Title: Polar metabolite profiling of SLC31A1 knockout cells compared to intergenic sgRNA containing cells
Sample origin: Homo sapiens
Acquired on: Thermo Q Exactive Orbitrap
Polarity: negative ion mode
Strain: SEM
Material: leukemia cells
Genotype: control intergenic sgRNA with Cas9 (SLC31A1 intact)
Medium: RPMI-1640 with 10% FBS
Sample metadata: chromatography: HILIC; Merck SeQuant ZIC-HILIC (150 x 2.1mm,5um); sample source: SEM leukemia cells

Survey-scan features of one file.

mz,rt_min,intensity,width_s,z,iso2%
119.035,6.95,1.2e7,8,1,6
193.035,6.95,7.0e6,8,1,-
191.020,6.95,5.9e6,9,1,-
275.041,6.95,4.0e6,10,1,-
335.062,6.97,5.3e7,15,1,3
155.046,6.97,2.6e6,8,1,-
124.988,6.99,1.6e7,9,1,-
162.041,6.99,3.0e6,8,-,-
89.024,7.01,5.1e7,8,1,1
199.025,7.01,1.6e7,8,1,-
75.009,7.01,1.0e7,6,-,-
207.051,7.03,5.3e6,15,1,-
265.056,7.03,3.8e6,10,1,-
187.025,7.03,2.6e6,15,-,-
217.035,7.05,5.7e6,12,1,-
94.980,7.05,5.2e6,8,-,-
293.051,7.07,3.3e7,44,1,2
75.009,7.09,5.8e7,5,-,-
71.014,7.12,2.7e6,6,-,-
75.009,7.14,1.2e8,8,1,1
159.011,7.14,3.9e7,8,1,109
158.014,7.14,1.0e7,8,1,17
245.011,7.14,3.7e6,9,1,-
99.009,7.16,2.3e7,12,1,2
331.012,7.16,1.2e7,9,1,-
323.026,7.16,4.9e6,9,1,3
330.015,7.16,2.6e6,9,-,-
362.054,7.18,3.4e6,8,-,-
192.051,7.20,2.3e7,10,1,1
307.067,7.26,2.9e6,21,1,-
359.062,7.30,2.6e6,20,1,-
261.061,7.32,3.2e6,26,1,-
191.020,7.34,8.0e6,12,1,-
323.062,7.34,5.6e6,13,1,3
129.019,7.34,5.0e6,12,1,-
233.030,7.34,4.7e6,12,1,-
171.041,7.34,2.6e6,12,1,-
114.056,7.39,6.3e6,12,1,-
333.019,7.41,8.0e6,14,1,5
289.029,7.41,5.7e6,14,1,5
215.020,7.43,6.9e6,12,1,-
182.046,7.45,1.9e7,12,1,1
231.051,7.49,3.6e6,13,1,-
213.041,7.49,3.3e6,10,1,-
105.019,7.51,1.1e7,3,1,-
94.981,7.51,7.0e6,32,-,-
189.021,7.57,3.0e6,8,1,-
105.019,7.59,2.0e8,3,1,-
75.009,7.66,6.2e6,6,1,-
106.022,7.68,3.7e7,7,-,-
105.015,7.68,8.9e6,6,-,-
107.023,7.68,8.0e6,8,1,-
105.022,7.68,7.1e6,13,-,-
105.014,7.68,2.9e6,6,-,-
105.049,7.68,2.8e6,7,-,-
104.990,7.72,5.4e6,11,-,-
119.035,7.72,4.2e6,13,-,-
341.018,7.74,4.6e7,10,1,2
234.991,7.74,1.8e7,11,1,4
72.993,7.74,3.1e6,11,-,-
105.019,7.76,1.1e9,13,1,1
219.032,7.78,3.1e8,18,1,2
218.035,7.78,7.7e7,18,1,27
253.002,7.78,4.7e7,15,1,4
106.022,7.78,3.7e7,6,1,-
94.981,7.80,5.9e6,13,-,-
330.980,7.83,6.2e6,10,1,-
403.061,7.83,2.7e6,22,-,-
165.040,7.85,5.6e6,13,1,-
304.048,7.91,1.0e7,16,1,-
106.023,7.91,5.7e6,8,-,-
303.052,7.91,2.7e6,15,-,-
94.980,7.93,8.0e6,13,-,-
306.064,7.93,6.3e6,10,1,-
329.032,7.93,2.7e6,10,1,-
192.051,7.95,1.7e7,12,1,1
215.020,7.95,1.2e7,13,1,-
170.994,7.97,1.0e7,12,1,-
127.004,7.99,1.7e7,12,1,-
130.015,8.01,3.2e7,24,1,-
190.036,8.01,2.9e7,25,1,-
234.062,8.01,3.4e6,12,1,-
301.057,8.01,2.6e6,12,1,-
293.051,8.03,1.2e7,17,1,2
217.035,8.03,4.1e6,13,-,-
305.068,8.03,4.0e6,13,1,-
335.062,8.05,3.7e6,21,-,-
379.088,8.05,2.7e6,14,1,-
263.041,8.05,2.6e6,23,-,-
94.980,8.06,8.1e6,23,-,-
229.959,8.06,6.1e6,12,1,10
131.035,8.06,4.0e6,10,1,-
321.083,8.06,2.6e6,16,1,28
334.059,8.08,7.7e6,9,-,-
402.991,8.08,7.0e6,12,1,8
335.079,8.08,4.4e6,8,1,9
291.072,8.08,4.0e6,22,-,-
248.046,8.10,1.0e7,10,1,35
136.033,8.10,5.6e6,6,-,-
154.015,8.10,4.9e6,30,-,-
349.078,8.10,3.9e6,22,1,19
204.051,8.10,2.8e6,15,1,-
249.042,8.12,4.5e7,10,1,2
88.004,8.12,1.4e7,13,1,-
277.037,8.12,1.1e7,14,1,5
276.041,8.12,2.7e6,14,-,-
222.062,8.14,2.0e7,10,1,1
201.041,8.14,1.1e7,14,1,-
366.085,8.14,6.2e6,8,1,-
313.023,8.14,4.3e6,8,-,-
394.080,8.14,2.7e6,8,1,-
278.056,8.16,1.7e7,9,-,-
103.004,8.20,3.7e7,6,-,-
345.075,8.20,3.1e6,8,1,-
373.069,8.24,3.5e6,7,1,-
335.043,8.27,9.5e7,9,1,3
201.052,8.27,5.7e7,9,1,1
334.046,8.27,2.5e7,9,-,-
365.084,8.27,4.6e6,9,-,-
165.029,8.27,4.0e6,6,-,-
369.013,8.29,6.4e6,8,1,-
337.058,8.31,4.2e7,10,1,2
336.062,8.31,1.0e7,10,-,-
418.995,8.31,2.7e6,9,1,-
307.048,8.33,1.1e8,21,1,2
306.051,8.33,2.8e7,21,-,-
263.058,8.33,4.6e6,19,1,-
515.034,8.33,3.0e6,7,1,-
371.029,8.33,2.9e6,9,1,-
163.031,8.33,2.7e6,13,-,-
327.057,8.35,1.7e7,10,1,-
341.018,8.35,1.5e7,13,1,-
163.025,8.37,5.1e8,14,1,1
103.004,8.37,1.5e8,14,1,1
339.074,8.37,1.0e7,9,1,-
487.039,8.37,9.9e6,8,1,-
329.073,8.37,8.8e6,10,1,-
135.022,8.37,4.5e6,8,-,-
489.055,8.37,4.1e6,8,1,-
165.040,8.39,5.4e8,11,1,1
309.063,8.39,6.6e7,14,1,3
135.024,8.39,1.7e7,8,-,-
459.044,8.39,1.7e7,9,1,-
135.024,8.39,1.4e7,5,-,-
323.008,8.39,1.2e7,10,1,-
299.062,8.39,7.1e6,11,1,-
353.018,8.39,3.6e6,8,-,-
135.013,8.39,2.9e6,5,-,-
308.067,8.41,1.6e7,14,-,-
134.988,8.41,9.5e6,11,-,-
325.023,8.41,6.5e6,8,1,-
343.034,8.41,5.2e6,11,1,-
245.043,8.41,4.1e6,10,-,-
101.024,8.41,3.7e6,15,-,-
71.014,8.41,3.0e6,8,-,-
75.009,8.43,2.6e7,9,-,-
117.019,8.43,1.3e7,8,-,-
147.030,8.43,7.5e6,53,-,-
461.061,8.43,3.1e6,7,-,-
135.030,8.45,2.8e9,11,1,1
136.033,8.45,1.2e8,11,-,-
313.023,8.45,5.5e7,9,1,3
295.013,8.45,3.3e7,8,1,3
431.050,8.45,2.0e7,8,1,-
89.024,8.45,1.1e7,11,-,-
391.000,8.45,3.7e6,14,1,-
279.053,8.47,4.0e8,14,1,3
278.056,8.47,9.8e7,13,-,-
271.067,8.47,1.4e7,9,1,-
291.083,8.50,3.7e6,14,-,-
129.019,8.52,7.0e6,8,-,-
137.034,8.60,8.4e6,13,-,-
249.042,8.62,6.6e6,15,1,-
321.083,8.64,7.4e6,9,1,-
293.051,8.66,2.8e7,56,1,-
193.035,8.66,9.4e6,9,1,-
96.970,8.66,5.1e6,15,-,-
99.009,8.66,3.1e6,6,-,-
129.019,8.68,1.1e8,9,1,1
191.020,8.68,9.4e7,9,1,1
335.043,8.68,8.1e7,11,1,3
383.047,8.68,4.3e7,8,1,3
334.047,8.68,2.0e7,10,-,-
363.038,8.68,1.7e7,11,1,3
85.029,8.68,1.0e7,7,1,-
365.053,8.68,9.3e6,11,1,4
390.036,8.68,7.8e6,9,-,-
235.046,8.68,7.0e6,9,1,-
355.052,8.68,5.8e6,9,1,-
362.041,8.68,4.3e6,10,-,-
319.067,8.68,3.6e6,14,-,-
364.057,8.68,2.7e6,10,-,-
305.032,8.68,2.7e6,10,-,-
391.033,8.70,3.1e7,9,1,3
136.033,8.70,2.0e7,9,-,-
201.041,8.77,2.8e6,21,1,-
168.030,8.79,4.6e6,11,1,-
231.051,8.81,1.6e7,11,1,2
136.033,8.85,1.0e7,13,-,-
305.051,8.87,9.0e6,14,-,-
309.063,8.92,4.9e7,11,1,2
308.067,8.92,1.2e7,11,-,-
337.058,8.92,1.1e7,23,1,-
237.062,8.92,3.9e6,30,1,-
130.051,8.92,2.8e6,9,-,-
371.019,8.94,2.1e7,18,1,2
196.025,8.94,1.7e7,10,1,-
94.981,8.94,8.0e6,17,-,-
75.009,8.96,3.1e6,6,-,-
165.033,8.98,5.0e6,7,-,-
195.051,8.98,3.8e6,9,-,-
193.035,9.00,3.7e6,16,1,-
165.040,9.02,8.4e8,11,1,1
339.074,9.02,2.6e8,13,1,3
338.078,9.02,6.8e7,13,-,-
129.019,9.02,1.4e7,11,-,-
355.034,9.02,6.0e6,8,1,-
331.088,9.02,5.7e6,10,1,-
451.022,9.02,2.6e6,9,1,-
373.045,9.04,8.0e6,9,1,-
165.046,9.06,5.1e6,10,-,-
331.072,9.08,9.6e6,39,-,-
166.998,9.12,3.2e6,14,1,-
279.053,9.21,6.4e6,17,1,-
123.999,9.21,3.3e6,39,-,-
321.083,9.21,2.7e6,12,1,-
307.048,9.27,3.5e6,26,1,-
467.085,9.31,3.4e6,33,-,-
145.062,9.33,1.6e7,9,1,-
349.078,9.35,3.1e7,17,1,3
217.047,9.35,1.1e7,9,1,-
419.064,9.35,2.7e6,14,1,-
217.035,9.38,1.2e7,13,1,-
94.981,9.42,1.4e7,52,-,-
124.007,9.42,1.4e7,12,1,6
207.051,9.44,4.5e6,12,1,-
235.046,9.44,3.7e6,29,1,-
409.099,9.46,1.9e7,36,1,4
131.046,9.46,3.1e6,10,1,-
323.062,9.52,7.1e6,15,1,3
200.056,9.52,3.2e6,12,1,-
187.025,9.54,4.1e6,13,-,-
245.030,9.56,6.1e6,13,1,-
226.036,9.56,5.7e6,13,1,-
169.014,9.56,4.4e6,12,1,-
198.041,9.65,5.5e6,14,1,-
379.088,9.67,4.0e7,25,1,3
247.046,9.67,1.0e7,16,-,-
185.009,9.67,4.3e6,12,1,-
177.041,9.69,4.4e6,10,1,-
255.015,9.75,6.8e6,13,1,-
305.051,9.75,4.6e6,40,-,-
74.025,9.75,2.7e6,11,-,-
277.056,9.77,5.1e6,23,-,-
217.035,9.77,3.4e6,14,-,-
104.035,9.77,3.1e6,11,-,-
214.049,9.79,2.6e6,10,-,-
203.020,9.83,1.0e7,15,1,-
182.059,9.83,4.9e6,13,1,-
146.046,9.85,1.0e8,10,1,1
128.035,9.85,2.4e7,11,1,1
96.970,9.85,4.1e6,13,-,-
275.041,9.86,1.3e7,10,1,2
174.041,9.88,2.1e7,9,1,1
207.051,9.90,4.4e6,9,1,-
134.046,9.94,5.4e6,13,1,-
229.035,9.94,3.5e6,11,1,-
197.009,9.94,3.3e6,28,1,-
333.047,9.96,9.3e6,11,1,3
75.009,9.98,1.5e7,5,-,-
193.035,9.98,4.4e6,10,1,-
182.010,9.98,3.4e6,14,1,-
201.040,10.00,1.9e7,10,1,1
265.056,10.00,6.2e6,13,1,2
75.009,10.02,3.3e7,3,-,-
503.054,10.04,1.9e7,13,1,8
304.061,10.04,5.1e6,12,1,-
132.030,10.04,3.0e6,10,1,-
335.043,10.06,2.9e6,14,1,-
75.009,10.07,5.9e7,10,1,1
191.020,10.07,2.2e7,12,1,1
391.033,10.07,4.5e6,8,1,4
425.003,10.07,3.1e6,8,1,-
171.006,10.07,3.0e6,9,-,-
212.020,10.09,1.0e7,13,1,1
426.022,10.11,2.6e6,13,1,-
274.057,10.19,1.2e7,17,1,2
187.025,10.19,4.3e6,12,1,-
141.019,10.19,2.6e6,13,1,-
94.981,10.21,1.0e7,32,-,-
222.062,10.25,2.9e6,10,1,-
164.056,10.27,2.9e7,17,1,1
606.075,10.29,5.6e6,13,1,5
193.035,10.29,4.3e6,10,1,-
320.062,10.29,3.6e6,18,1,7
147.030,10.31,8.8e6,18,1,-
89.024,10.31,6.1e6,12,1,-
261.061,10.31,6.0e6,22,1,-
291.036,10.31,3.9e6,13,1,-
117.019,10.32,8.5e6,9,1,-
228.051,10.32,3.8e6,13,1,-
163.025,10.34,4.9e7,12,1,1
123.999,10.38,4.4e6,88,-,-
153.997,10.40,3.2e7,108,-,-
277.943,10.40,6.3e6,16,1,8
231.051,10.42,1.4e7,9,1,1
231.015,10.42,4.9e6,10,1,-
335.062,10.46,4.1e6,14,1,-
157.014,10.46,3.7e6,10,1,-
75.009,10.48,1.4e7,5,-,-
281.051,10.52,3.6e6,13,1,-
145.014,10.55,6.9e6,12,1,-
75.009,10.57,3.1e7,9,1,1
101.024,10.57,3.0e6,13,-,-
423.022,10.59,4.0e7,10,1,3
422.026,10.59,1.0e7,10,-,-
325.078,10.59,6.4e6,13,1,4
163.025,10.61,4.8e7,10,-,-
207.015,10.61,4.2e7,14,1,2
415.037,10.61,9.6e6,13,1,5
171.030,10.69,5.4e6,10,1,-
242.031,10.69,3.8e6,10,1,-
145.014,10.69,2.6e6,7,-,-
105.019,10.71,1.8e7,14,-,-
205.035,10.71,2.6e6,12,1,-
103.004,10.73,6.3e6,8,1,-
245.971,10.75,5.2e6,13,1,5
94.981,10.77,9.9e6,23,-,-
187.025,10.81,5.3e6,12,1,-
115.004,10.82,3.2e6,5,-,-
175.025,10.82,2.6e6,13,1,-
105.019,10.86,1.2e8,13,1,1
363.001,10.86,1.1e8,10,1,3
362.005,10.86,2.7e7,10,-,-
177.004,10.86,1.7e7,15,1,2
396.972,10.86,5.7e6,13,1,3
291.016,10.86,2.6e6,14,1,-
247.027,10.86,2.5e6,12,1,-
349.022,10.88,6.6e6,17,1,3
115.004,10.88,6.6e6,5,1,-
318.015,10.88,2.9e6,10,-,-
133.014,10.90,7.8e7,10,1,1
319.012,10.90,1.2e7,9,1,2
179.056,10.92,2.4e7,12,1,1
422.038,10.94,6.6e6,10,1,4
115.004,10.94,5.7e6,6,-,-
192.051,10.96,9.4e6,10,1,-
505.988,10.98,1.9e7,13,1,4
170.994,11.00,7.8e6,9,1,-
527.957,11.00,3.6e6,13,1,15
393.067,11.04,3.4e6,13,1,-
234.062,11.04,2.8e6,10,1,-
217.035,11.07,2.3e7,14,1,1
119.035,11.07,3.6e6,9,1,-
247.046,11.07,3.2e6,10,1,19
393.012,11.09,3.6e7,22,1,3
311.062,11.09,1.2e7,12,1,3
392.016,11.09,8.5e6,22,-,-
198.004,11.09,3.9e6,10,1,-
379.033,11.11,4.4e6,20,1,-
191.020,11.15,1.0e7,12,1,-
261.025,11.15,2.9e6,14,1,-
565.049,11.17,3.2e6,13,1,-
207.015,11.19,7.2e7,15,1,2
456.993,11.19,4.7e6,15,-,-
415.037,11.19,2.6e6,16,1,-
135.030,11.21,3.3e8,15,1,1
136.033,11.21,1.5e7,14,-,-
423.022,11.23,1.8e8,18,1,4
422.026,11.23,4.4e7,18,-,-
94.980,11.23,8.3e6,22,-,-
279.036,11.27,4.0e6,14,1,-
273.025,11.29,6.6e6,13,1,-
351.038,11.29,2.8e6,25,-,-
105.019,11.32,2.8e7,10,-,-
275.041,11.32,2.9e6,15,1,-
176.020,11.32,2.8e6,10,1,-
309.046,11.34,4.0e6,13,1,4
249.025,11.46,3.4e6,10,1,-
182.009,11.48,6.5e6,10,1,-
341.073,11.48,3.6e6,12,1,-
72.993,11.54,3.6e6,5,-,-
120.002,11.54,3.6e6,5,1,-
335.006,11.56,4.0e7,14,1,3
334.010,11.56,9.7e6,15,-,-
263.021,11.57,3.0e6,16,1,-
118.998,11.61,2.2e8,12,1,1
246.990,11.61,6.4e7,9,1,2
245.994,11.61,1.6e7,9,-,-
75.009,11.61,1.0e7,25,1,-
358.938,11.61,9.5e6,12,1,6
280.961,11.61,8.7e6,10,1,4
72.993,11.61,7.2e6,10,1,-
192.981,11.61,2.9e6,10,1,-
291.016,11.63,4.6e6,14,1,-
149.009,11.65,5.3e6,12,1,-
335.043,11.75,1.3e7,21,1,2
153.997,11.77,3.4e7,97,-,-
303.036,11.77,4.1e6,9,1,-
334.046,11.77,3.1e6,22,-,-
